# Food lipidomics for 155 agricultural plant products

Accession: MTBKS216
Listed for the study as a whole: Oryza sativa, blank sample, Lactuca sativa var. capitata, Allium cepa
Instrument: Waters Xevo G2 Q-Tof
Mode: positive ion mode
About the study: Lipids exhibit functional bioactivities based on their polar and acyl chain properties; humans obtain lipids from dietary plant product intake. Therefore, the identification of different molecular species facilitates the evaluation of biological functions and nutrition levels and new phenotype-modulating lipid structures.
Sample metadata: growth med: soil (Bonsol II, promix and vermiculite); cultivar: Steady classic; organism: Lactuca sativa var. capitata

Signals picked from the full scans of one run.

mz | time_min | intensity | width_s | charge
691.612 | 8.62 | 4.3e2 | 5 | -
706.659 | 8.63 | 5.2e2 | 4 | -
391.279 | 8.64 | 1.2e3 | 21 | -
620.632 | 8.64 | 8.8e2 | 4 | -
921.727 | 8.64 | 7.5e2 | 6 | -
706.641 | 8.64 | 7.3e2 | 9 | -
621.634 | 8.64 | 6.7e2 | 4 | -
905.778 | 8.65 | 1.2e3 | 3 | -
395.361 | 8.65 | 8.0e2 | 4 | -
167.032 | 8.65 | 5.6e2 | 7 | -
682.667 | 8.65 | 4.6e2 | 3 | -
427.375 | 8.65 | 4.5e2 | 2 | -
673.586 | 8.65 | 3.6e2 | 5 | -
716.501 | 8.65 | 3.3e2 | 6 | -
697.487 | 8.66 | 3.8e2 | 2 | -
967.861 | 8.66 | 3.3e2 | 3 | -
903.783 | 8.67 | 5.6e2 | 6 | -
707.667 | 8.67 | 5.4e2 | 2 | -
906.755 | 8.67 | 3.9e2 | 2 | -
604.614 | 8.67 | 3.4e2 | 5 | -
872.574 | 8.68 | 8.9e2 | 14 | -
620.638 | 8.68 | 8.9e2 | 6 | -
183.146 | 8.68 | 4.3e2 | 2 | -
691.624 | 8.68 | 9.2e2 | 7 | -
188.956 | 8.68 | 7.4e2 | 13 | -
759.573 | 8.68 | 4.8e2 | 6 | -
705.640 | 8.68 | 3.1e2 | 7 | -
199.164 | 8.69 | 6.2e2 | 3 | -
338.343 | 8.69 | 3.8e2 | 4 | -
713.507 | 8.69 | 3.6e2 | 12 | -
604.602 | 8.69 | 3.1e2 | 4 | -
147.930 | 8.70 | 6.7e2 | 2 | -
782.563 | 8.70 | 5.8e2 | 14 | -
862.791 | 8.70 | 4.9e2 | 4 | -
715.514 | 8.70 | 6.1e2 | 9 | -
863.792 | 8.70 | 5.7e2 | 8 | -
892.530 | 8.70 | 4.0e2 | 5 | -
593.620 | 8.71 | 8.0e2 | 2 | -
170.128 | 8.71 | 7.9e2 | 7 | -
704.634 | 8.71 | 7.5e2 | 4 | -
